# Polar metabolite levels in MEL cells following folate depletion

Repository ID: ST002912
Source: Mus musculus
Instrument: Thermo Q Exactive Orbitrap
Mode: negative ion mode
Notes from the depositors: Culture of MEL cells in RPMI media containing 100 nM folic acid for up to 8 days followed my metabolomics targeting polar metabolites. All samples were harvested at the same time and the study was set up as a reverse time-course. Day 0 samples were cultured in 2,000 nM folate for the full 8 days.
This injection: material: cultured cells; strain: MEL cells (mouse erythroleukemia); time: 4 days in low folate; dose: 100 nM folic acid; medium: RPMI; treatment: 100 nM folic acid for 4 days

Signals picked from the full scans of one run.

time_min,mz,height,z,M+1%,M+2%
17.13,330.923,2.9e4,-,-,-
17.18,134.048,4.9e4,-,-,-
17.21,407.904,2.8e4,-,-,-
17.26,84.009,3.8e5,-,-,-
17.31,117.020,2.2e5,-,-,-
17.31,96.978,1.1e5,-,-,-
17.36,406.904,1.3e5,-,-,-
17.38,84.009,4.9e5,-,-,-
17.38,116.929,4.1e5,-,-,-
17.38,101.025,2.8e5,-,-,-
17.38,134.048,4.9e4,-,-,-
17.53,101.025,2.8e5,-,-,-
17.53,99.009,1.7e5,-,-,-
17.53,105.020,1.7e5,-,-,-
17.63,328.926,2.3e5,-,-,-
17.63,135.030,1.6e5,-,-,-
17.63,134.048,4.9e4,-,-,-
17.66,128.036,5.0e5,-,-,-
17.66,116.929,4.7e5,-,-,-
17.68,147.030,2.1e5,-,-,-
17.68,136.041,1.1e5,-,-,-
17.71,329.926,3.5e4,-,-,-
17.73,96.978,1.1e5,-,-,-
17.73,336.869,4.1e4,-,-,-
17.78,116.929,4.1e5,-,-,-
17.78,125.901,2.6e4,-,-,-
17.86,128.036,5.2e5,-,-,-
17.86,111.009,2.7e5,-,-,-
17.86,75.009,1.5e5,-,-,-
17.89,116.929,4.0e5,-,-,-
17.89,96.970,2.9e5,-,-,-
17.89,250.948,2.3e5,-,-,-
17.89,105.020,1.8e5,-,-,-
17.91,122.968,1.8e5,-,-,-
17.91,332.898,4.9e4,-,-,-
17.96,154.960,9.9e4,-,-,-
17.99,96.970,2.7e5,-,-,-
18.01,392.865,4.6e4,-,-,-
18.04,254.920,1.2e5,-,-,-
18.04,154.973,3.1e4,-,-,-
18.04,232.938,2.8e4,-,-,-
18.09,101.025,2.7e5,-,-,-
18.11,135.030,1.7e5,-,-,-
18.11,96.978,1.1e5,-,-,-
18.11,354.880,7.9e4,-,-,-
18.14,116.929,4.5e5,-,-,-
18.16,96.970,2.4e5,-,-,-
18.21,95.980,1.5e5,-,-,-
18.26,122.968,2.2e5,-,-,-
18.26,144.976,1.5e5,-,-,-
18.31,96.970,2.6e5,-,-,-
18.31,105.020,1.6e5,-,-,-
18.36,95.980,1.6e5,-,-,-
18.39,114.952,5.6e4,-,-,-
18.41,112.936,6.1e4,-,-,-
18.41,294.913,3.5e4,-,-,-
18.44,156.909,1.8e5,-,-,-
18.44,154.948,5.7e4,-,-,-
18.46,172.971,3.4e5,-,-,-
18.46,96.978,1.0e5,-,-,-
18.49,160.911,6.5e4,-,-,-
18.49,276.902,3.7e4,-,-,-
18.51,158.909,6.3e4,-,-,-
18.54,122.968,3.0e5,-,-,-
18.54,376.862,6.4e4,-,-,-
18.54,157.910,4.2e4,-,-,-
18.56,90.972,2.6e5,-,-,-
18.56,460.845,2.6e4,-,-,-
18.61,146.966,4.2e5,-,-,-
18.61,316.895,3.9e4,-,-,-
18.64,482.826,3.0e4,-,-,-
18.64,448.839,2.8e4,-,-,-
18.67,128.036,4.8e5,-,-,-
18.67,355.880,3.3e4,-,-,-
18.67,429.840,3.2e4,-,-,-
18.69,194.953,8.6e4,-,-,-
18.69,441.848,3.5e4,-,-,-
18.69,388.866,3.1e4,-,-,-
18.69,338.886,2.7e4,-,-,-
18.72,523.822,3.7e4,-,-,-
18.72,503.825,3.6e4,-,-,-
18.74,101.981,1.0e5,-,-,-
18.74,715.759,3.9e4,-,-,-
18.77,140.966,5.4e4,-,-,-
18.77,151.052,3.8e4,-,-,-
18.79,96.970,2.6e5,-,-,-
18.79,735.756,5.2e4,-,-,-
18.79,629.789,3.7e4,-,-,-
18.81,111.009,2.8e5,-,-,-
18.81,156.944,2.4e5,-,-,-
18.81,204.914,1.5e5,-,-,-
18.81,124.041,1.2e5,-,-,-
18.81,160.965,8.1e4,-,-,-
18.81,694.770,5.6e4,-,-,-
18.81,644.788,4.2e4,-,-,-
18.81,138.056,4.1e4,-,-,-
18.84,110.025,3.3e5,-,-,-
18.84,121.030,2.0e5,-,-,-
18.84,222.915,1.9e5,-,-,-
18.84,188.948,1.6e5,-,-,-
